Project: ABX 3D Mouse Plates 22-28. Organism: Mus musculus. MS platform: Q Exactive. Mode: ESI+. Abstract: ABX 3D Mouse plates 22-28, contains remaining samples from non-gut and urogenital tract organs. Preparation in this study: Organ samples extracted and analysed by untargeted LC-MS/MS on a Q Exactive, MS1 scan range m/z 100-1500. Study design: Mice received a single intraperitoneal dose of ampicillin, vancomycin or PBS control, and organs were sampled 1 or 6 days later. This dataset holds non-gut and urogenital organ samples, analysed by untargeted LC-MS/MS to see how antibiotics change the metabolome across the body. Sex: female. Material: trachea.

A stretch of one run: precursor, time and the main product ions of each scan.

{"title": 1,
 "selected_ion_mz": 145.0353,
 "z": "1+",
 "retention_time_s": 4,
 "ions": [[62.9296, 3], [84.9598, 11], [97.0078, 5], [104.0087, 4], [121.9662, 21], [122.0193, 100], [145.0353, 3]]}

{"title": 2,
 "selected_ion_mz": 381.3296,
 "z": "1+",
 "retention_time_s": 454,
 "ions": [[129.0480, 27], [145.0430, 28], [207.2572, 6], [363.3198, 8], [381.3309, 100]]}

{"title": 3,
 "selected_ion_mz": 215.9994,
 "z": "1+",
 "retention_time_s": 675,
 "ions": [[87.9770, 100], [100.8927, 6], [173.9894, 45]]}
